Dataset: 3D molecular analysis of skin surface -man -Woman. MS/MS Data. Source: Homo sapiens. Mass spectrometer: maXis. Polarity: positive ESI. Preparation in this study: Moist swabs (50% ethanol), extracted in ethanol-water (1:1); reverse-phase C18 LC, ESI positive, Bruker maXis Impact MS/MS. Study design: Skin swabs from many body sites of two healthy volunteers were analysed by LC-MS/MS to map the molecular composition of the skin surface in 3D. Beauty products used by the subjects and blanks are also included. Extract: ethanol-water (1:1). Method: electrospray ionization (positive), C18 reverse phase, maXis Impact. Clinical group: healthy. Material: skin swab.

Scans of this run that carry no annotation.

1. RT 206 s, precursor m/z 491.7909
#mass/charge,Rel. Int.
100.9184,73.3
122.0654,68.0
129.1028,72.0
130.0507,64.0
131.0673,76.0
240.9757,70.7
265.0809,65.3
337.1285,66.7
429.2058,65.3
448.6855,66.7
471.7694,85.3
483.2800,100.0
483.7714,74.7
484.2845,73.3
489.1903,97.3
489.2424,77.3
489.3183,100.0
490.2670,68.0

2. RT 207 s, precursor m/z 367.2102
#mass/charge,Rel. Int.
123.0369,14.4
137.0933,11.6
155.0807,11.9
160.1226,11.6
195.1193,14.4
202.9500,11.6
219.0705,12.7
251.1292,32.4
264.1860,11.6
287.1207,11.4
290.0849,11.1
306.1796,15.5
309.1672,15.8
311.1740,11.4
317.0953,12.5
365.1565,23.3
365.1930,26.9
367.2102,100.0

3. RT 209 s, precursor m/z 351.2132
#mass/charge,Rel. Int.
75.9563,12.1
92.0546,10.4
142.0686,13.5
165.1326,10.4
173.0933,10.2
193.0841,11.6
235.0922,27.7
236.1036,9.9
259.9941,10.9
277.1083,10.9
277.2176,10.4
293.1399,18.9
303.0853,10.6
306.1448,13.2
309.1329,10.4
311.0956,12.8
331.1762,10.9
351.2142,100.0

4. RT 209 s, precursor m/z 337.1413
#mass/charge,Rel. Int.
93.0676,19.5
130.9988,21.7
158.9561,23.9
163.0370,20.8
180.1418,18.6
181.1717,17.7
182.0864,17.7
199.1179,18.6
247.0814,22.1
263.0775,21.7
277.1779,18.1
277.2209,17.3
294.1224,18.6
301.9249,17.7
313.1243,18.1
317.1804,21.7
321.1483,21.2
335.1841,100.0

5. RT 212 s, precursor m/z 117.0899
#mass/charge,Rel. Int.
113.9606,23.1
117.0895,100.0

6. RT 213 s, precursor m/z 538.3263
#mass/charge,Rel. Int.
161.1265,35.8
236.1463,31.5
242.8575,35.2
249.1474,31.5
265.1717,37.0
309.1142,35.8
320.1363,34.0
327.0710,32.7
375.2257,35.2
379.1623,31.5
381.9383,34.0
421.1211,31.5
535.8145,50.0
535.9877,35.8
536.3249,43.2
536.5039,52.5
536.7252,32.7
538.3267,100.0

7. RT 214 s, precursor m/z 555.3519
#mass/charge,Rel. Int.
151.0475,50.0
167.0701,44.9
230.1034,44.9
256.0651,44.1
281.1783,44.1
296.1328,42.4
327.1574,44.9
335.0667,42.4
335.1286,43.2
361.7382,46.6
369.1456,48.3
404.1462,41.5
489.1614,42.4
552.3133,45.8
552.7644,64.4
553.2333,72.0
553.3287,78.8
555.3594,100.0

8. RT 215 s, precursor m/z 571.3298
#mass/charge,Rel. Int.
133.0858,27.5
137.1073,30.1
193.9813,29.6
232.1294,30.1
249.0753,27.5
276.1576,28.6
295.6948,31.1
419.2367,27.5
427.7679,29.1
430.2380,31.6
491.6607,33.2
526.5014,49.5
527.3151,32.2
553.2983,28.6
562.8755,31.1
568.8604,75.5
569.3473,41.3
571.3321,100.0

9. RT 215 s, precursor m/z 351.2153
#mass/charge,Rel. Int.
130.0689,14.1
146.0243,16.1
167.0333,16.1
171.1976,14.8
187.1133,13.1
217.1249,18.1
230.1477,12.1
235.0986,13.1
257.2482,17.1
264.0147,14.8
291.1572,13.4
315.1917,13.4
335.1653,13.8
345.2564,13.1
348.2748,17.8
349.1616,21.8
349.1975,30.5
351.2152,100.0

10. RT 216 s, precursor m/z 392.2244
#mass/charge,Rel. Int.
149.0168,63.2
155.0980,75.0
167.0306,100.0
176.0146,64.7
205.1048,80.9
209.1118,73.5
230.8788,69.2
231.1087,63.2
245.0459,78.0
288.1019,61.8
302.9495,76.5
308.2028,72.1
319.1968,61.8
333.1132,66.2
369.1724,79.4
375.2544,64.7
389.1909,67.6
390.2496,66.2

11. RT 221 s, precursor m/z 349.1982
#mass/charge,Rel. Int.
113.0574,12.4
211.1372,13.0
237.0894,13.9
247.9646,11.8
249.1161,11.8
251.0581,11.8
257.2003,14.5
277.0952,12.1
287.0862,11.5
302.1638,15.6
307.2604,12.7
309.1506,10.9
310.2504,13.6
313.1563,11.2
314.1644,11.5
315.1882,11.5
347.1912,17.1
349.1972,100.0

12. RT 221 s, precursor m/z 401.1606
#mass/charge,Rel. Int.
109.0245,58.9
159.0792,63.2
167.1053,53.7
215.1408,53.7
217.0926,100.0
244.8468,54.8
247.0917,52.6
250.0185,54.8
251.1085,55.8
273.0550,53.7
277.0886,77.9
279.0999,58.9
312.0814,53.7
320.1187,58.9
331.1161,77.9
371.1539,63.2
383.1460,71.6
399.2060,65.3

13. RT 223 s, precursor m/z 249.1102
#mass/charge,Rel. Int.
112.0291,8.1
119.0453,5.5
123.0771,5.6
127.0540,5.7
128.9816,6.0
160.8513,5.5
173.0829,5.5
176.0147,6.1
192.9266,6.1
195.0833,6.6
203.0394,6.1
216.1288,5.8
226.0807,6.3
229.1222,6.2
240.1976,8.3
247.0748,6.7
247.1254,6.2
249.1112,100.0

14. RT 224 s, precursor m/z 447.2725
#mass/charge,Rel. Int.
102.0632,31.0
133.0859,31.0
146.0795,33.3
152.0594,35.1
177.1115,100.0
199.1217,62.6
221.1360,65.5
226.1584,32.8
234.1442,34.5
246.8688,31.6
250.0750,31.6
265.1589,33.9
280.1913,44.3
309.1994,31.6
310.2046,31.6
340.1276,32.2
405.2272,32.2
411.2768,38.5

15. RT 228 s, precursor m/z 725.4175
#mass/charge,Rel. Int.
129.0969,38.5
171.1299,48.1
230.1386,40.7
291.0858,37.8
352.0980,36.3
488.0662,40.7
510.9546,36.3
526.1833,41.5
551.2730,43.0
665.5474,45.2
692.4146,36.3
714.7657,41.5
721.3948,40.7
722.1590,40.0
722.9488,100.0
723.2314,52.6
723.4527,94.1
725.4250,89.6

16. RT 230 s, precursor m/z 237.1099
#mass/charge,Rel. Int.
95.0441,19.6
134.1151,12.2
135.1381,19.6
159.0189,12.7
159.9992,17.1
177.9979,16.3
184.0954,15.5
195.1054,15.5
213.0762,4.9
221.0219,21.6
221.1373,16.3
223.1098,10.6
235.0984,14.3
235.1991,7.8
237.1097,100.0

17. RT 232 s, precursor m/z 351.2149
#mass/charge,Rel. Int.
115.0382,8.6
123.1096,9.0
128.0090,11.7
129.0696,9.2
143.0665,9.2
155.1003,9.8
167.9680,8.8
208.9994,9.4
212.2459,9.0
237.1564,9.2
261.0540,10.7
278.1659,8.2
289.2209,8.6
290.2134,8.6
311.1971,10.5
316.1459,9.0
349.1982,16.9
351.2119,100.0

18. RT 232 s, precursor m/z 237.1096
#mass/charge,Rel. Int.
91.0642,34.1
115.0488,29.5
115.1172,6.1
121.0995,35.6
147.1155,34.8
179.0668,46.2
181.9922,12.9
189.0920,40.2
194.9663,23.5
195.1025,33.3
202.1510,9.1
217.1626,29.5
221.1164,32.6
235.1256,30.3
237.1113,100.0

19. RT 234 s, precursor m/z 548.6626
#mass/charge,Rel. Int.
133.0882,89.0
177.1132,76.3
182.0594,50.0
199.1266,73.7
221.1392,100.0
243.1444,78.8
254.0910,47.5
265.1644,47.5
276.1555,49.1
289.1499,48.3
298.1671,49.1
349.9088,56.8
378.3487,51.7
484.7868,48.3
527.0220,50.0
535.2965,48.3
535.6650,55.9
548.6588,67.8

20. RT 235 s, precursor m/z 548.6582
#mass/charge,Rel. Int.
118.0960,38.6
133.0845,38.6
168.1049,45.7
178.1121,44.9
191.0622,40.9
221.1342,76.4
243.1511,69.3
265.1649,100.0
287.1803,84.2
295.1028,39.4
297.1200,39.4
309.1888,81.9
309.6930,41.7
331.2052,38.6
452.1824,44.1
526.4919,47.2
546.2676,38.6
546.9121,53.6

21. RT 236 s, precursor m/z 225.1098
#mass/charge,Rel. Int.
97.9651,7.4
137.0187,8.7
152.0128,8.2
159.0817,6.9
166.0110,8.1
173.1248,8.6
177.0619,9.7
183.1376,7.2
184.0840,9.7
185.9878,7.2
186.1046,7.1
196.1382,8.1
205.1619,8.7
209.0859,7.7
214.0739,8.2
223.0892,11.9
223.1309,7.1
225.1087,100.0

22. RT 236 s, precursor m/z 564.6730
#mass/charge,Rel. Int.
133.0851,51.2
221.1359,100.0
232.1132,33.7
243.1558,56.0
277.8112,35.5
279.8401,33.1
287.1779,80.1
309.1951,42.2
309.8542,37.4
322.1907,34.9
338.8772,37.4
339.7241,36.1
353.2153,35.5
441.2711,37.4
541.0034,41.0
559.3442,34.9
562.2003,33.7
564.6718,63.2

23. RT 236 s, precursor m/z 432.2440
#mass/charge,Rel. Int.
95.0790,33.3
107.0818,32.6
138.9780,34.0
139.0507,37.4
149.0630,32.0
155.1005,32.6
170.0277,32.0
177.1089,59.9
216.1229,34.0
259.1189,38.1
268.1636,35.4
278.9236,36.1
359.9387,32.0
360.1350,36.1
361.2690,34.0
370.0985,33.3
413.2068,38.1
432.2432,100.0

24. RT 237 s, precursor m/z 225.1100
#mass/charge,Rel. Int.
88.0097,15.4
113.9798,13.3
123.0170,19.0
157.9565,15.7
166.0956,14.5
167.0383,19.3
177.0221,14.5
184.9470,17.2
185.1284,15.4
185.9824,15.1
195.1166,16.6
199.0084,16.6
204.0715,13.5
207.1393,14.2
209.0082,14.2
209.1147,14.2
223.0945,21.4
225.1118,100.0

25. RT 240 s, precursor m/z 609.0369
#mass/charge,Rel. Int.
133.0891,58.3
177.1121,94.2
199.1150,53.4
224.2737,57.3
232.1355,53.4
265.1656,97.1
276.1516,55.3
282.0968,60.2
309.1918,72.8
323.8496,59.2
337.2012,59.2
353.1068,86.4
412.4505,55.3
535.9785,54.3
592.6907,57.3
606.0508,61.2
606.2286,67.0
609.0385,100.0

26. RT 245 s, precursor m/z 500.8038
#mass/charge,Rel. Int.
102.0693,85.7
133.0823,85.7
177.1135,94.9
195.8652,56.1
221.1387,52.1
226.0388,62.3
243.1539,100.0
261.1046,63.3
271.0952,52.1
271.8034,70.4
278.1763,56.1
279.8352,67.3
309.6898,55.1
417.1772,56.1
441.2657,61.2
445.6594,52.1
461.4174,66.3
499.2737,79.6

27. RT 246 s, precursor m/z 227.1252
#mass/charge,Rel. Int.
104.8671,24.3
111.0120,28.2
131.0038,24.3
145.9282,15.5
162.8339,3.3
165.1149,21.0
167.9968,24.9
173.1354,22.1
175.1525,26.5
185.9555,19.9
191.1812,27.6
195.1085,25.4
207.1338,23.2
213.0793,25.4
227.1246,100.0

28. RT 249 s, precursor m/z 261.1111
#mass/charge,Rel. Int.
123.1163,13.3
126.8431,12.4
146.0506,18.1
149.9780,12.7
151.0768,4.8
164.9792,11.8
167.1181,13.6
172.9048,10.9
182.1159,4.2
207.1794,9.4
208.1344,17.2
223.0563,10.9
245.1580,10.3
258.1426,8.5
259.0983,23.9
259.1957,16.0
261.1122,100.0

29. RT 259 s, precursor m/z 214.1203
#mass/charge,Rel. Int.
95.0441,4.8
99.0020,24.9
120.8938,24.9
130.0574,24.3
145.0757,16.9
159.0289,29.1
159.0866,10.1
174.9890,19.0
199.1684,9.0
214.1190,100.0

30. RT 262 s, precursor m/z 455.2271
#mass/charge,Rel. Int.
125.0918,3.4
133.0859,8.0
180.1685,4.3
212.8495,3.8
239.1250,52.2
240.1291,9.2
241.1232,3.5
270.8426,4.1
282.0164,3.6
283.1439,3.8
297.1473,4.0
313.7690,3.9
397.2420,4.5
408.1248,3.5
435.2918,3.8
453.2004,4.2
453.2617,4.3
455.2255,100.0

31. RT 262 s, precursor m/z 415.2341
#mass/charge,Rel. Int.
103.0487,19.5
111.0768,19.1
171.1073,33.5
181.0538,19.5
191.0677,19.1
192.0676,21.6
199.1346,19.9
209.9212,19.1
213.1080,18.2
273.1040,19.9
323.0520,21.2
352.0378,19.5
384.6812,21.6
395.2422,19.5
397.2063,19.9
397.2381,21.2
413.2568,30.5
415.2354,100.0

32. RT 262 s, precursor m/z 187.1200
#mass/charge,Rel. Int.
106.9026,23.5
107.8803,45.9
116.0566,51.8
128.9837,31.8
141.0881,54.1
145.1012,100.0
170.0146,67.1
176.9770,45.9
178.8166,12.9
185.1066,54.1

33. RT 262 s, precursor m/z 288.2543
#mass/charge,Rel. Int.
111.0810,36.7
132.0510,49.6
165.1187,34.2
186.1832,35.9
191.1062,29.9
213.0412,29.1
225.2284,42.7
233.0369,38.5
252.2285,100.0
252.2575,43.6
254.2465,34.2
255.0755,35.0
255.1772,33.3
270.2304,17.1
286.1262,77.8

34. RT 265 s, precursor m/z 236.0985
#mass/charge,Rel. Int.
119.0822,40.9
125.0963,39.8
132.0899,50.0
139.0108,46.6
142.1184,43.2
150.9643,52.3
153.0303,48.9
176.1044,42.0
177.0883,100.0
190.0622,72.7
193.9978,50.0
202.1097,47.7
203.1315,55.7
208.0225,38.6
227.0692,54.5
227.0902,42.0
232.2326,46.6
236.0974,93.2

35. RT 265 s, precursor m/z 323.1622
#mass/charge,Rel. Int.
91.0548,50.9
105.0709,44.7
109.0619,43.8
109.1014,37.5
122.9773,43.8
123.0810,33.0
135.0202,45.5
162.1386,44.7
188.1301,35.7
199.1516,37.5
221.1226,48.2
251.2061,39.3
265.2546,38.4
277.1779,40.2
281.0449,36.6
285.2780,100.0
321.1711,78.6
323.1649,66.9

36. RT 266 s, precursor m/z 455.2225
#mass/charge,Rel. Int.
124.0810,13.7
131.0579,18.0
133.0836,27.3
143.9989,16.6
146.0914,20.6
161.0556,14.2
177.1111,23.9
181.1341,12.3
192.0648,12.6
193.7787,14.7
219.1086,12.6
221.1271,18.8
258.3218,15.8
361.9575,11.8
396.6511,12.3
428.1419,12.9
450.2375,12.6
455.2237,100.0

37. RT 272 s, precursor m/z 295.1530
#mass/charge,Rel. Int.
131.0832,15.4
160.1313,31.2
182.1295,12.5
191.1477,19.3
193.1589,14.8
207.1366,12.1
208.0284,11.1
215.9768,17.1
230.1689,6.9
231.0938,24.3
235.0528,13.4
257.2545,15.4
275.1507,14.1
275.2035,13.1
277.2179,16.7
293.1709,13.1
293.2354,15.1
295.1521,100.0

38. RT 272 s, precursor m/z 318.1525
#mass/charge,Rel. Int.
98.9744,52.3
102.0130,100.0
119.0801,69.2
189.1115,87.7
192.0375,80.0
202.0099,64.6
204.9824,61.5
258.7123,52.3
259.0293,61.5
261.0364,73.8
261.1059,55.4
265.2548,67.7
269.0967,64.6
271.0755,92.3
273.1011,50.8
276.9793,56.9
277.2112,55.4
293.0587,90.8

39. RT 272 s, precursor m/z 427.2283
#mass/charge,Rel. Int.
123.0767,26.0
155.1031,24.9
185.1285,32.1
188.1056,21.8
193.1589,24.9
207.1910,29.7
217.0809,26.0
293.1098,23.0
347.2785,24.2
367.1793,24.9
369.1880,27.3
375.2201,24.2
377.1076,23.6
381.2310,29.7
381.6858,23.0
394.2257,23.0
409.2519,21.2
427.2287,100.0

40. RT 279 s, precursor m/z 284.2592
#mass/charge,Rel. Int.
105.0730,54.6
119.0887,52.3
123.0789,54.6
128.9793,41.9
131.0011,47.6
135.0827,41.9
151.0011,52.3
167.0924,62.8
167.1413,67.4
178.1334,43.0
212.0752,45.3
225.1450,50.0
237.1414,54.6
247.0972,63.9
249.1475,55.8
261.7204,51.2
266.2489,100.0
267.2551,53.5

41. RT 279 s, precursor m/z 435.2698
#mass/charge,Rel. Int.
116.0588,21.5
149.0582,21.5
199.1180,22.5
209.0831,24.1
227.1293,21.5
229.1946,20.9
231.0302,24.6
270.0344,24.6
321.2092,25.7
343.1037,20.4
353.6532,21.5
354.3947,24.1
355.2457,24.6
383.9286,21.5
397.1631,20.9
405.1994,22.5
433.1945,22.5
435.2726,100.0

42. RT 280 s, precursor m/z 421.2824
#mass/charge,Rel. Int.
123.0391,45.2
127.0742,41.7
210.0224,35.6
233.0979,44.3
240.2240,37.4
264.0535,40.9
265.1024,39.1
312.1955,38.3
332.0970,40.0
344.1404,46.1
361.1670,39.1
363.1213,40.0
366.2721,36.5
400.9719,53.9
403.2347,36.5
410.6541,38.3
419.2357,100.0
419.2791,40.0

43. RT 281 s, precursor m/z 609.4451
#mass/charge,Rel. Int.
102.0669,22.7
133.0822,20.6
177.1104,27.3
191.7865,17.7
210.1232,17.4
232.1264,20.9
240.2290,25.5
243.1492,18.8
262.2099,29.8
307.2750,25.2
343.2915,29.4
353.6979,18.8
365.2769,100.0
440.2097,18.1
489.5355,17.0
575.3714,23.0
577.2634,19.2
606.3741,18.4

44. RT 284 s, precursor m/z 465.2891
#mass/charge,Rel. Int.
171.0987,28.2
219.1678,24.9
221.0812,26.0
251.0076,29.3
266.9169,24.9
307.1476,31.5
315.0821,24.3
332.9862,28.2
368.1638,24.3
388.2067,32.1
406.3500,27.1
409.3375,24.9
451.3209,30.9
454.2376,25.4
455.7532,32.6
462.2941,24.9
463.2288,39.2
463.2617,100.0

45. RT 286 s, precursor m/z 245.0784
#mass/charge,Rel. Int.
114.9679,8.7
156.9801,8.7
160.9675,11.6
162.1260,12.3
171.0987,8.3
174.9812,6.8
189.0184,10.9
199.0984,10.6
201.1367,12.3
204.9254,9.4
209.1522,7.6
225.1182,7.1
227.1593,8.5
228.2495,10.6
232.1236,13.2
234.9948,10.6
236.0730,10.1
245.0790,100.0

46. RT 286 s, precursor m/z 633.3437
#mass/charge,Rel. Int.
124.0865,49.1
133.0799,50.0
133.0945,49.1
146.0901,58.3
199.1265,57.4
207.0993,52.8
221.2470,60.2
223.1160,50.9
237.1445,50.0
254.1421,65.7
265.1607,53.7
287.1907,57.4
307.1522,52.8
315.1846,60.2
492.2655,50.9
615.0851,62.9
631.3454,52.8
633.3521,100.0

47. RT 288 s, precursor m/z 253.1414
#mass/charge,Rel. Int.
138.0200,47.8
148.9974,67.8
151.1136,46.7
153.1314,53.3
155.0857,40.0
162.0146,48.9
175.9804,38.9
195.2056,40.0
197.0452,44.4
197.1514,43.3
214.1322,44.4
215.1206,58.9
216.1026,44.4
235.2023,43.3
236.1892,60.0
238.1201,51.1
251.1274,100.0
253.1407,86.7

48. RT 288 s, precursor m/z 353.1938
#mass/charge,Rel. Int.
105.0689,18.2
107.0819,14.8
121.0997,16.7
133.0754,22.1
167.0538,16.7
170.9920,15.2
189.0923,13.7
209.1148,16.7
218.1730,18.6
225.1480,19.4
229.1277,17.1
280.2648,12.9
306.2599,12.2
315.1811,12.9
317.9289,12.2
335.1652,13.7
351.2141,28.9
353.1931,100.0

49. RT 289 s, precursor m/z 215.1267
#mass/charge,Rel. Int.
81.9235,100.0
105.0546,35.9
105.9951,32.8
128.9839,82.8
129.0811,76.6
132.9400,57.8
174.8285,54.7
182.8096,71.9
183.0842,57.8
184.0631,75.0
187.0316,15.6
193.1202,76.6
197.9962,21.9

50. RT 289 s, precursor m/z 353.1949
#mass/charge,Rel. Int.
107.0880,25.3
158.9663,33.3
167.1087,40.0
184.0253,24.0
209.1349,36.0
211.0967,18.7
219.0794,26.7
252.0334,30.0
253.1025,34.0
269.1032,25.3
292.0102,30.7
307.1487,36.0
309.1086,40.0
320.2290,25.3
347.9575,20.7
351.1426,26.0
351.2198,41.3
353.1954,100.0

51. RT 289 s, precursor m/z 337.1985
#mass/charge,Rel. Int.
147.1254,21.7
151.0060,19.2
223.0832,15.7
243.8823,15.3
244.9945,16.4
267.1218,20.3
273.2063,17.8
292.1871,16.4
293.1200,18.5
304.1529,16.0
317.1522,17.4
317.2160,21.4
322.9344,14.6
335.0341,15.7
335.1791,22.1
335.2192,61.9
335.6642,18.5
337.2022,100.0

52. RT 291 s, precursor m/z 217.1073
#mass/charge,Rel. Int.
75.9910,31.6
91.9172,37.6
105.0526,28.6
147.9521,31.6
155.1055,36.8
177.0036,23.3
183.0949,37.6
199.1067,28.6
199.1292,12.0
215.0446,32.3
215.1322,28.6
215.1993,24.1
217.1041,100.0

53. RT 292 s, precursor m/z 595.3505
#mass/charge,Rel. Int.
224.1276,69.0
245.1112,62.0
250.9222,64.8
268.1732,88.7
316.2783,100.0
323.8717,64.8
345.8590,86.0
385.2162,70.4
393.1905,91.6
407.7188,73.2
438.2657,67.6
461.1005,69.0
482.2660,73.2
486.2515,71.9
529.8081,70.4
579.3643,66.2
593.2332,70.4
593.3291,93.0

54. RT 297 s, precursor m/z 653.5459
#mass/charge,Rel. Int.
260.2379,15.4
260.9897,16.0
294.1836,16.0
309.2446,17.3
319.1468,16.3
338.2644,100.0
339.2631,21.9
362.9426,16.3
420.3043,18.0
434.6649,16.0
497.2982,22.2
525.1000,20.9
569.1864,18.0
612.4463,15.7
651.3478,18.0
651.3664,24.2
651.4227,18.3
651.6898,16.3

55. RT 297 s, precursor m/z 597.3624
#mass/charge,Rel. Int.
109.0742,68.0
119.0864,61.3
177.1120,57.3
209.1519,61.3
235.1012,70.7
265.1765,66.7
266.1497,74.7
283.1606,73.3
296.1566,70.7
356.1836,68.0
409.2512,61.3
409.6741,68.0
410.2100,70.7
445.2134,100.0
460.2418,60.0
487.2129,62.7
537.3105,61.3
548.7238,82.6

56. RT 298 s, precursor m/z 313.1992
#mass/charge,Rel. Int.
106.0647,24.5
128.8978,15.8
137.0768,15.5
163.1436,14.6
165.0813,15.5
213.1428,14.9
221.0300,18.0
235.2447,20.7
238.0706,19.2
239.1128,16.4
250.2517,27.2
258.1958,17.0
262.2477,16.7
276.1977,17.0
280.2621,100.0
296.3004,19.5
298.2808,34.7
311.3130,17.3

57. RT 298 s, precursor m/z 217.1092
#mass/charge,Rel. Int.
153.1287,73.7
175.0810,71.9
194.0475,59.6
215.0882,100.0
215.2575,66.6

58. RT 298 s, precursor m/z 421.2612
#mass/charge,Rel. Int.
113.0615,37.6
158.1616,51.6
197.1120,49.5
207.1276,50.5
213.8844,39.8
267.1735,62.4
281.2115,44.1
298.9890,52.7
313.0889,52.7
321.2551,44.1
394.2487,49.5
401.2265,58.1
403.2622,40.9
414.1253,55.9
418.9753,37.6
419.1562,39.8
419.1863,90.3
419.2440,100.0

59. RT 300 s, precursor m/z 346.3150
#mass/charge,Rel. Int.
136.0744,61.9
149.0969,93.7
152.1526,54.0
153.0229,60.3
191.8994,76.2
192.1642,58.7
195.0331,57.1
235.0190,71.5
236.1034,100.0
240.1388,87.3
241.2345,77.8
245.0739,54.0
251.2344,65.1
253.1054,65.1
293.0584,55.6
299.6709,58.7
341.2332,60.3
344.2767,65.1

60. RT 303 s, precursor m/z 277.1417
#mass/charge,Rel. Int.
93.0637,12.9
109.0969,15.7
115.0895,11.8
123.1229,15.7
125.1007,13.2
149.0264,15.7
152.1109,14.3
155.1079,15.7
161.8169,12.9
183.0948,16.1
190.9577,14.6
201.0999,13.9
201.1450,16.1
203.1810,13.9
256.1542,14.6
260.0551,15.4
275.1159,20.0
277.1420,100.0

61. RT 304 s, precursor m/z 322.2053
#mass/charge,Rel. Int.
96.9943,29.3
124.9716,31.0
133.0684,32.8
140.0372,100.0
159.0741,35.4
165.1632,41.4
188.1218,36.2
191.0347,35.4
202.0861,32.8
219.0262,39.6
219.1495,33.6
233.0096,35.4
238.1168,37.9
239.1622,39.6
274.1345,41.4
289.1466,38.8
289.1770,37.9
322.2028,68.1

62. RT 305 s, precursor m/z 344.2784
#mass/charge,Rel. Int.
95.0383,8.9
139.1704,9.4
164.9102,11.6
165.0891,11.4
180.0804,10.3
221.0367,8.9
224.1367,8.7
240.2292,23.0
249.1077,11.8
257.0151,14.3
285.1977,9.4
286.1965,11.8
301.1405,8.5
312.1320,9.4
314.9125,9.4
325.2811,17.2
327.2250,10.7
344.2766,100.0

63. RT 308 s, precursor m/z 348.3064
#mass/charge,Rel. Int.
95.0459,47.6
128.9294,44.2
171.0955,52.3
186.0989,53.5
191.0456,45.3
207.0875,51.1
225.0820,50.0
235.2508,58.1
251.1964,45.3
303.2159,51.1
306.2664,51.1
308.2304,54.6
310.0290,57.0
312.2935,48.8
330.2566,48.8
330.2926,87.2
331.3100,47.6
346.3144,100.0

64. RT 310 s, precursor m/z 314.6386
#mass/charge,Rel. Int.
112.9875,78.8
187.8763,83.3
209.0543,84.9
223.0950,71.2
224.0950,66.7
225.0792,69.7
229.0921,69.7
232.0961,84.9
236.1004,65.1
246.0346,100.0
253.2132,68.2
255.1392,66.7
257.1044,80.3
257.9412,80.3
278.2094,78.8
278.9302,71.2
280.2147,71.2
300.2294,72.7

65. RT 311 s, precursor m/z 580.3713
#mass/charge,Rel. Int.
108.0438,50.5
109.1119,55.3
151.0795,45.7
211.1373,46.7
212.1826,49.5
292.0376,49.5
294.2711,46.7
304.0767,43.8
311.1767,43.8
342.1498,46.7
348.2250,46.7
381.2602,45.7
463.2192,46.7
487.2711,48.6
552.2458,50.5
577.3467,100.0
578.3239,58.1
580.3723,48.6

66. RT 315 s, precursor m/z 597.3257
#mass/charge,Rel. Int.
145.0470,50.6
153.0919,53.0
175.1022,47.1
199.1966,70.6
223.1545,45.9
225.0703,62.4
271.0950,49.4
298.9824,53.0
336.1824,48.2
389.1875,57.7
441.0997,57.7
449.9719,47.1
456.6542,56.5
461.2761,48.2
508.2228,45.9
579.3120,47.1
581.3304,58.8
595.3364,100.0

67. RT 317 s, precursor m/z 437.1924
#mass/charge,Rel. Int.
168.1075,8.5
183.0518,11.4
233.0613,10.5
251.1683,9.9
267.1737,10.1
274.8996,8.5
279.1097,11.4
281.1416,12.3
285.2074,8.5
303.1215,26.0
322.0764,9.9
393.3210,8.3
400.2905,9.6
404.7026,11.4
423.7063,8.1
435.2224,15.2
435.2643,9.4
437.1915,100.0

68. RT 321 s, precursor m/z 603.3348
#mass/charge,Rel. Int.
107.0838,28.6
175.1179,28.6
213.1138,34.3
227.1223,28.0
228.1414,32.6
263.1743,30.9
277.0684,27.4
317.1802,32.6
329.1835,27.4
397.2176,29.7
415.2346,100.0
514.2299,27.4
526.8073,30.3
559.4238,31.4
585.3170,37.1
586.3386,59.4
601.2097,29.2
601.3439,29.2

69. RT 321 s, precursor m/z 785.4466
#mass/charge,Rel. Int.
76.0083,48.0
193.1255,36.6
194.8802,41.5
199.1122,44.7
230.9331,43.9
268.2581,68.3
269.1355,33.3
371.3292,93.5
372.3427,38.2
395.0950,33.3
397.1548,33.3
409.2701,43.1
437.1906,100.0
589.1442,33.3
624.4636,36.6
693.5508,35.8
695.2867,46.3
785.4427,66.7

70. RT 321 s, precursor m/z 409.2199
#mass/charge,Rel. Int.
83.0949,18.8
116.1188,16.2
223.2197,23.5
260.1738,17.5
289.1025,16.7
321.0448,16.7
322.2048,26.5
327.3012,19.7
333.1530,19.7
343.2287,18.8
345.9848,16.2
349.1349,17.1
355.2003,17.5
393.2181,26.9
393.3050,16.2
405.1589,19.7
407.2418,23.1
409.2242,100.0

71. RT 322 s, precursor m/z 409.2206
#mass/charge,Rel. Int.
129.9983,20.2
148.9996,14.5
195.1414,22.4
197.1399,16.7
242.0577,19.3
251.1711,22.8
269.2202,20.2
300.1773,21.1
306.1514,19.7
316.8824,17.5
319.1076,15.8
333.9633,20.2
363.3217,18.0
373.2865,17.5
375.2694,16.2
383.7057,14.9
407.2360,36.8
409.2204,100.0

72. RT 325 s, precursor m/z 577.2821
#mass/charge,Rel. Int.
142.9363,17.4
143.1093,8.1
195.0607,9.3
223.1334,9.3
265.1765,8.3
288.3009,9.4
293.1501,8.5
294.1733,9.3
303.1258,8.3
310.2707,11.1
311.0496,9.1
311.1247,100.0
312.1260,25.7
313.1273,13.5
326.6605,8.5
327.2362,9.0
429.2874,8.6
483.8579,9.6

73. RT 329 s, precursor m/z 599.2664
#mass/charge,Rel. Int.
82.0730,17.4
94.0629,12.7
119.0865,13.0
122.0982,15.2
124.0811,15.8
125.0941,13.6
133.1052,15.2
167.0666,12.0
179.0723,13.0
201.1649,14.2
287.1265,14.9
289.1366,14.6
311.1277,32.3
315.6794,25.6
324.2338,12.7
349.2542,16.5
528.3847,14.2
599.2661,100.0

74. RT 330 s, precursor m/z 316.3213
#mass/charge,Rel. Int.
135.0826,37.1
149.0572,71.8
149.1286,35.5
150.0682,33.9
173.1300,29.0
220.0732,36.3
233.2437,37.9
238.1415,40.3
238.1876,43.6
241.2165,41.1
270.2666,29.0
272.1151,31.4
278.2525,31.4
281.2496,41.9
299.2233,29.0
313.3181,41.9
314.3254,100.0
316.3179,75.0
